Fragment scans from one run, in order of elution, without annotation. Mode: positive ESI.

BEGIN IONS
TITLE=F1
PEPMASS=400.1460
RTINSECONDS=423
275.091 13
282.146 4
283.154 4
382.162 100
383.167 15
END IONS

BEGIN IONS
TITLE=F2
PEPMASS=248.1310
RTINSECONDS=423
81.043 7
83.091 8
91.054 10
106.065 23
116.048 8
119.091 8
121.073 10
123.075 8
128.065 16
129.070 25
130.070 7
135.077 16
148.078 100
149.079 8
156.079 18
164.038 8
164.144 68
164.150 24
166.030 9
176.057 7
178.069 9
188.141 15
190.069 15
191.072 30
204.089 16
206.156 8
207.100 7
219.118 11
230.113 7
230.154 41
230.168 16
231.156 15
232.112 29
233.105 8
233.116 15
233.129 22
END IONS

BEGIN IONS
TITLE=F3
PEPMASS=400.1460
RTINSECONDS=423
135.082 2
275.091 11
282.143 2
282.152 4
283.160 3
341.228 4
342.889 2
382.163 100
383.166 14
383.183 4
END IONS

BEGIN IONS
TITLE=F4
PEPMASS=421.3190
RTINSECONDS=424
81.069 9
95.087 12
105.071 12
107.083 10
109.101 13
119.080 8
119.088 28
121.099 8
121.105 11
123.117 8
133.102 23
135.118 15
145.101 21
147.122 16
149.134 13
157.102 8
159.117 20
161.134 11
163.146 9
173.133 17
175.147 14
177.168 11
187.147 20
189.166 18
201.162 22
203.180 21
213.168 9
215.177 18
215.187 13
217.200 7
240.234 100
241.196 10
311.235 6
403.338 7
403.357 6
404.339 7
END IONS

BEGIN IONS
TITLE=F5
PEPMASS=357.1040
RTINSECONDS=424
105.043 4
123.045 100
124.045 6
124.051 7
129.072 3
135.045 8
139.040 4
159.052 7
161.072 3
161.101 3
163.033 5
163.040 9
163.051 6
172.120 3
173.064 4
173.091 4
175.112 4
179.034 60
180.040 9
180.047 4
191.035 27
199.074 5
247.093 7
255.058 5
255.068 9
283.062 68
284.066 19
297.228 4
301.081 6
312.265 5
322.180 4
339.120 18
339.133 11
340.205 3
340.278 5
343.303 4
END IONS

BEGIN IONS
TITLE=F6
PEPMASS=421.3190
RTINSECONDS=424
95.084 7
95.090 9
105.072 13
107.088 11
109.102 14
109.109 8
117.073 6
119.085 19
121.101 13
123.118 6
133.101 24
133.108 9
135.115 9
145.100 16
147.116 13
159.116 20
161.132 15
161.140 6
173.134 19
177.165 10
187.149 31
188.151 6
189.166 17
201.164 27
202.164 6
203.180 16
213.172 6
215.181 23
217.195 9
227.180 10
231.179 8
233.193 7
240.233 100
241.198 7
267.208 10
403.338 12
END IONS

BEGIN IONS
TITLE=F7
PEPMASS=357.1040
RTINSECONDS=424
93.071 14
95.071 8
98.059 9
111.047 7
123.046 100
124.053 7
125.043 8
139.042 20
147.046 6
159.082 6
163.038 39
164.038 10
170.080 6
179.034 94
179.044 23
180.035 11
187.043 7
187.070 16
187.090 10
192.048 7
201.162 7
204.089 14
219.102 10
255.061 8
257.204 7
274.129 10
276.070 7
280.099 6
283.052 33
283.066 33
283.077 32
284.058 10
284.068 11
301.091 15
339.121 8
340.310 7
END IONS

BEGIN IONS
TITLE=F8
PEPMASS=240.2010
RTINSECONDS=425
55.060 6
57.072 16
58.068 5
67.054 19
68.061 3
71.086 22
79.054 5
81.069 11
81.075 3
83.085 4
83.093 7
85.102 35
93.073 3
95.087 100
97.103 4
109.101 43
109.109 11
110.105 6
123.118 5
157.102 4
165.163 7
182.098 4
183.174 36
184.114 3
184.178 5
185.126 7
195.112 2
196.111 9
198.131 5
200.063 5
210.129 12
211.130 6
211.143 3
212.147 3
224.150 6
225.150 7
END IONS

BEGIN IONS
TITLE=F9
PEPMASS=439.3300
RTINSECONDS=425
95.083 12
95.089 19
105.073 19
107.083 17
107.090 18
109.100 27
119.086 26
121.102 31
133.101 43
135.115 20
145.102 32
147.115 13
149.131 13
157.100 13
159.117 29
161.130 32
173.133 21
175.149 45
177.163 24
187.152 35
189.164 28
199.151 18
201.163 38
203.180 37
203.195 13
215.181 34
219.176 14
225.169 13
227.180 30
233.190 19
245.195 23
253.192 16
255.209 13
271.206 18
421.350 100
422.351 19
END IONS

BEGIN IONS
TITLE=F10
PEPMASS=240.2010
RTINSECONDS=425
57.073 12
58.065 6
67.055 16
71.085 17
71.089 7
79.053 7
81.069 14
81.076 8
83.086 16
85.097 5
85.102 20
85.107 6
91.054 2
93.070 5
95.086 100
96.090 3
97.098 4
97.106 8
109.102 78
110.107 7
123.112 4
123.122 10
165.170 5
168.090 2
183.175 41
184.110 4
184.177 3
185.116 3
196.114 11
197.125 3
210.128 7
211.128 5
211.136 2
225.140 3
225.153 6
226.161 3
END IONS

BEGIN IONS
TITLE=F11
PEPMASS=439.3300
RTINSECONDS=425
93.075 19
95.086 50
107.094 19
109.099 37
109.106 37
119.087 41
121.104 65
123.120 23
133.103 41
135.127 25
137.135 21
139.116 26
145.101 28
147.118 31
149.133 53
159.116 21
161.133 65
173.130 20
175.147 44
177.163 26
187.150 34
189.167 58
199.152 20
201.158 34
201.170 48
203.182 44
213.171 20
215.176 20
231.180 23
245.191 69
255.213 21
271.207 26
273.225 22
285.220 24
421.347 100
422.348 45
END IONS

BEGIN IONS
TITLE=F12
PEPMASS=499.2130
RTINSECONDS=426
89.066 59
112.118 70
114.089 45
115.047 33
149.058 35
189.013 45
196.133 35
199.151 45
205.068 55
207.064 40
207.084 49
217.127 66
225.098 36
229.056 82
267.164 45
279.057 34
279.207 31
283.056 43
292.057 37
307.240 34
333.218 75
335.230 35
338.174 33
351.219 60
355.220 40
395.233 59
414.264 39
417.258 100
425.263 81
439.172 34
453.172 35
463.266 92
481.276 81
482.151 31
497.240 48
499.220 76
END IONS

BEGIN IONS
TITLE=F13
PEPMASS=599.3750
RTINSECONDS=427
107.087 36
109.106 24
135.121 30
141.021 35
147.115 36
147.124 21
149.132 45
161.128 34
161.136 32
163.148 36
173.132 25
175.149 32
177.167 33
187.152 26
189.169 40
191.173 24
191.185 40
201.168 34
203.179 83
205.196 25
207.067 27
215.181 56
216.189 31
217.196 28
227.180 54
229.200 37
247.204 22
255.212 36
269.228 24
271.261 24
341.247 23
405.354 100
423.351 42
423.369 55
581.386 42
582.387 33
END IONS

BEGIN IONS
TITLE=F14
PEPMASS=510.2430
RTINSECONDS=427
89.059 3
89.064 3
133.086 8
135.082 4
207.065 4
265.109 12
299.128 100
300.133 14
490.233 2
END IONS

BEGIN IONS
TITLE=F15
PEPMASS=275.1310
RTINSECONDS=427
77.041 31
79.058 29
81.068 35
83.088 51
84.084 40
91.059 48
95.086 69
95.095 37
99.046 28
102.052 36
105.067 56
107.089 36
107.097 34
117.067 38
119.080 33
133.070 30
143.098 54
146.073 43
149.100 39
163.137 39
175.110 37
183.081 35
187.152 55
189.143 62
189.152 37
191.162 37
193.103 33
194.124 37
219.112 37
229.098 39
229.113 57
231.192 54
232.113 100
233.085 51
234.200 43
258.152 39
END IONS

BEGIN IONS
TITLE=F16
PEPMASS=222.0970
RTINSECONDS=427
81.072 3
103.058 4
136.080 3
143.854 3
166.074 3
166.082 3
179.083 6
191.078 10
206.092 11
206.105 7
207.105 100
208.106 7
208.113 3
END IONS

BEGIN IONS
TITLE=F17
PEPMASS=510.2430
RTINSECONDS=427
89.060 6
133.084 6
133.090 4
135.080 9
149.024 3
207.067 8
229.049 3
265.108 30
299.128 100
300.131 17
453.135 3
END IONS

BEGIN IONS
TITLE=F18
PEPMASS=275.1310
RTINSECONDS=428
79.055 41
91.052 60
93.072 34
96.046 22
105.068 83
105.076 33
107.056 25
121.104 19
128.062 19
129.075 28
145.107 33
155.082 18
159.080 20
165.027 25
171.105 31
173.100 23
187.113 28
190.073 95
193.091 22
197.132 20
199.153 18
204.158 45
205.178 47
211.150 18
219.137 19
226.062 40
229.161 20
230.090 30
230.106 51
232.113 100
234.134 51
245.201 31
246.121 28
247.135 30
258.134 33
259.150 32
END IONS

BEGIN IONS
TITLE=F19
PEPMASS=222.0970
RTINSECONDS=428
93.069 5
138.041 4
141.074 4
165.070 10
166.077 8
179.085 8
181.102 4
190.076 5
191.070 3
191.077 3
192.090 4
193.096 4
194.094 4
206.096 22
207.105 100
208.101 5
END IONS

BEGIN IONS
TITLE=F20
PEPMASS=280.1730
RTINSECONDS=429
72.042 29
72.049 6
96.091 9
100.075 88
107.087 6
108.080 6
109.093 6
115.062 6
119.085 6
138.061 7
141.072 5
157.103 6
171.115 7
174.057 6
175.124 6
186.133 6
196.119 19
201.045 11
201.056 11
202.051 100
203.050 8
207.090 6
209.127 6
210.139 5
211.049 6
222.127 17
224.134 6
224.146 7
234.129 7
235.117 7
236.143 20
237.152 9
250.168 21
251.167 12
252.177 6
265.186 18
END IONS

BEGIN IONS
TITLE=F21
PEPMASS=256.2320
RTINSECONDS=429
65.041 4
70.061 4
70.067 17
85.103 6
88.076 93
89.085 5
91.054 4
100.120 4
102.092 13
109.104 7
121.997 4
137.026 5
170.096 4
171.103 9
172.108 5
173.125 6
175.120 4
182.066 4
183.122 5
184.115 12
185.120 43
186.124 7
198.131 16
199.137 100
200.139 8
200.151 21
212.133 6
212.147 17
213.149 39
213.158 10
214.168 4
227.072 4
227.169 4
228.070 4
228.176 7
238.161 5
END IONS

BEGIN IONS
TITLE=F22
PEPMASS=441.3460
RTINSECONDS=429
81.071 36
95.086 95
109.100 47
119.084 53
121.102 79
123.116 42
133.102 60
135.115 38
135.124 35
137.132 51
145.100 27
147.121 26
149.131 63
159.114 34
161.126 28
161.135 64
163.149 57
163.162 31
172.041 37
173.132 34
175.148 86
177.168 61
185.135 25
189.162 35
195.177 29
201.164 42
203.184 64
207.170 27
215.178 74
229.192 49
247.213 30
254.121 100
257.229 34
411.354 29
423.280 28
423.360 67
END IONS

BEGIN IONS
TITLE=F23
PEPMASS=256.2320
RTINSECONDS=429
70.064 20
71.080 6
81.075 12
88.076 100
91.051 6
102.091 19
105.069 4
109.102 6
144.082 6
170.097 4
170.104 6
171.069 4
172.109 7
173.134 5
181.087 6
183.102 5
185.122 41
185.135 12
186.067 5
194.097 6
197.139 4
198.128 5
199.133 38
200.142 11
208.112 5
211.050 4
212.146 34
213.152 67
214.144 10
214.153 10
214.166 7
215.174 5
226.163 13
227.070 6
227.172 6
241.188 14
END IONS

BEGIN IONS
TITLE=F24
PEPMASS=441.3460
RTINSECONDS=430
95.085 71
105.070 18
107.087 41
109.103 41
119.087 23
123.124 25
133.108 24
135.118 43
135.126 21
139.117 27
147.115 26
149.133 89
159.117 19
161.128 40
161.138 24
172.043 58
175.155 37
187.147 25
187.156 20
189.168 40
201.171 41
203.181 34
204.184 22
215.175 22
215.185 41
221.197 21
227.180 25
229.192 39
229.210 33
243.209 18
247.202 28
254.119 100
267.142 23
423.362 24
423.374 20
424.380 26
END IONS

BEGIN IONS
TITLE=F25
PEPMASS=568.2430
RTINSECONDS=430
87.047 2
89.061 5
103.039 15
103.049 3
131.068 9
133.085 8
135.078 5
217.091 3
265.105 5
299.129 100
300.132 15
305.113 2
311.240 4
313.145 5
343.160 4
344.153 3
427.194 3
431.202 2
487.794 5
509.284 2
525.319 2
532.310 3
550.391 2
551.234 2
551.357 2
551.410 2
568.236 8
END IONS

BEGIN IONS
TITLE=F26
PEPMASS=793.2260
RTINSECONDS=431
115.072 1
127.078 1
133.085 1
136.085 1
149.057 1
210.072 1
251.172 1
273.128 1
338.652 1
363.312 1
407.156 2
411.180 1
415.185 1
418.097 1
427.097 1
445.236 1
463.202 1
485.263 1
506.165 1
542.277 1
557.262 1
585.289 1
595.530 2
599.388 1
624.585 1
637.769 1
639.001 1
655.930 1
696.833 1
698.609 1
708.321 1
718.283 1
719.416 1
759.309 1
784.896 1
793.233 100
END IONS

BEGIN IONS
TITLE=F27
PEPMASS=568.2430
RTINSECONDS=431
87.049 3
89.058 2
89.064 4
103.040 10
103.048 2
103.081 2
131.072 9
133.087 8
135.084 10
149.100 4
175.097 3
177.129 3
205.089 2
265.107 2
267.129 3
296.204 2
299.129 100
300.131 26
311.148 3
313.139 6
313.154 5
343.165 2
476.263 3
484.792 3
525.291 2
END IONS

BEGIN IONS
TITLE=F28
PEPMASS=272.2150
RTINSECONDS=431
100.077 100
101.080 3
133.095 5
137.968 3
160.112 6
161.127 3
174.127 4
186.126 4
201.149 5
214.159 4
215.170 4
228.177 4
229.179 4
229.187 5
230.197 4
242.188 4
254.251 10
END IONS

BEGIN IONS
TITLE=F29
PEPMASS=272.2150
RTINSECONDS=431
81.077 7
100.075 100
100.082 38
104.072 5
131.084 5
146.098 5
158.100 9
175.143 8
197.106 6
200.144 13
215.174 7
229.181 13
242.196 19
254.254 23
255.255 8
256.208 7
257.223 6
END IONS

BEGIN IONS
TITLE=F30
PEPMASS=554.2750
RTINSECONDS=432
89.062 7
133.087 12
135.081 6
229.060 2
299.128 100
300.131 15
343.154 5
END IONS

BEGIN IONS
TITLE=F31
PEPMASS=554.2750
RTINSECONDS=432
89.059 5
89.064 3
133.087 16
133.096 2
135.081 9
177.110 3
229.051 2
299.128 100
300.130 13
343.150 3
537.286 2
END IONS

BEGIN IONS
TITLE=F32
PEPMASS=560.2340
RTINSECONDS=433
123.084 35
165.136 77
199.118 100
210.163 44
211.151 37
227.184 43
239.112 35
251.089 32
262.214 39
287.154 48
295.182 42
296.237 45
305.087 61
305.186 33
373.184 98
376.227 34
386.115 43
389.172 34
390.316 50
416.698 47
436.178 66
437.302 48
437.652 89
447.227 37
461.148 55
465.093 48
503.195 51
513.330 35
524.384 35
525.298 49
542.196 53
542.324 48
543.363 34
END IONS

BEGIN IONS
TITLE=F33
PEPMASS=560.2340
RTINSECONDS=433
149.032 39
149.102 47
193.060 51
197.082 34
207.183 34
255.086 39
303.169 40
315.278 33
320.149 40
326.240 33
382.203 55
396.261 36
397.165 40
398.307 40
416.127 51
428.135 48
447.170 37
461.145 37
462.068 41
467.139 42
498.289 35
499.282 48
501.325 49
502.211 37
514.223 41
515.176 41
516.234 100
517.330 34
542.316 34
543.258 50
543.339 35
END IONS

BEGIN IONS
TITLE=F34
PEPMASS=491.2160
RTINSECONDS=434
122.908 69
138.093 22
140.071 31
147.062 20
181.050 21
183.100 37
187.121 20
191.116 20
207.072 31
214.252 62
233.161 30
264.165 43
265.113 71
275.096 26
279.209 27
289.218 52
310.261 20
320.254 68
333.159 28
333.173 100
333.207 23
342.244 30
362.226 41
362.254 23
374.822 27
387.170 36
388.265 25
396.216 23
401.239 27
407.192 23
417.247 32
433.169 21
435.182 43
456.339 27
460.719 36
482.745 23
END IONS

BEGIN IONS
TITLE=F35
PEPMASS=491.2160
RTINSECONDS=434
107.086 10
139.070 15
140.067 9
155.048 25
161.092 10
170.103 10
171.119 11
181.066 16
186.108 9
191.064 12
193.105 11
195.124 11
225.132 15
249.186 13
261.167 14
263.158 9
264.231 18
274.175 13
275.141 11
299.173 9
310.085 10
310.230 12
310.239 10
316.782 17
320.260 100
329.104 10
333.170 30
335.212 12
390.102 27
435.168 25
435.183 35
435.205 13
448.099 14
465.200 12
473.235 13
473.295 17
END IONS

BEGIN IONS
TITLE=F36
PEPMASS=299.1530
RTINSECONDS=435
95.084 40
107.051 44
121.060 21
123.124 41
129.066 39
134.098 28
135.081 77
135.090 37
136.082 22
145.102 79
146.104 24
156.073 22
159.124 22
171.056 21
171.084 34
173.079 32
173.137 34
174.096 33
182.102 22
183.089 55
187.145 57
188.141 25
189.100 52
189.165 31
196.088 69
197.091 25
197.135 44
201.093 25
217.149 31
225.128 23
243.186 22
252.185 23
254.243 32
257.183 60
269.223 100
281.230 55
END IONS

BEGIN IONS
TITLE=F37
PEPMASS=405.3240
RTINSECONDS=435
95.084 52
95.091 36
105.070 29
107.086 66
109.102 100
119.087 45
121.101 70
123.122 54
131.088 36
133.103 43
135.117 54
143.089 31
145.106 36
147.116 46
147.124 33
149.135 33
159.112 46
161.134 53
163.146 36
173.130 28
175.150 65
177.164 31
187.152 64
189.167 37
199.153 29
201.166 82
203.183 70
213.166 35
215.177 59
227.186 36
229.197 64
241.199 31
253.197 53
255.213 53
267.212 43
295.241 51
END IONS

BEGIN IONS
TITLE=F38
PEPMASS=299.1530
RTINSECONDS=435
95.085 40
102.094 19
107.083 27
107.093 17
109.073 19
115.056 31
123.106 16
123.871 18
131.050 17
135.080 27
135.086 68
136.084 26
141.016 26
148.126 18
168.106 17
173.094 16
184.098 21
187.153 16
189.152 19
189.163 21
196.091 100
197.068 17
197.090 16
197.136 32
199.074 24
201.107 17
202.158 24
213.050 16
240.200 19
241.212 69
254.196 26
256.209 29
259.130 37
259.144 17
259.184 29
299.151 92
END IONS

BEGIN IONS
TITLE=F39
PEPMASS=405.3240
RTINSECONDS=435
95.086 84
107.089 70
109.102 72
119.086 39
119.092 34
121.098 46
121.105 60
133.100 87
135.116 44
145.100 48
147.117 77
149.132 41
157.100 33
159.119 100
161.133 47
163.146 67
173.130 63
175.144 30
185.133 31
187.159 30
189.162 42
189.171 29
201.164 86
203.179 36
203.190 51
213.166 43
215.178 78
225.166 36
227.182 63
229.192 59
241.193 44
255.213 54
267.216 50
269.229 49
281.227 56
295.247 37
END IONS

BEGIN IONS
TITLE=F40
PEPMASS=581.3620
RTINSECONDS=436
89.060 8
90.067 4
95.085 2
109.102 3
109.110 2
115.080 2
133.084 6
133.091 7
135.075 4
135.083 13
147.117 3
149.133 2
163.151 7
177.174 3
189.169 5
203.179 3
211.111 2
212.130 2
215.180 3
219.182 3
227.181 2
229.195 4
257.225 5
279.138 2
299.128 100
300.132 12
300.145 3
321.243 3
333.194 3
405.350 8
509.811 5
563.373 2
581.354 9
END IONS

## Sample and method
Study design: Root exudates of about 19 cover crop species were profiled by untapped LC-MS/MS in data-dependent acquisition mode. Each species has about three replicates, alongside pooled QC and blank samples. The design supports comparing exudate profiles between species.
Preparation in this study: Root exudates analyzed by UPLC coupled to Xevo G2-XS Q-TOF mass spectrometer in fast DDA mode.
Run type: pooled QC
Data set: CoverCrop RootExudates LCMS/MS DDA
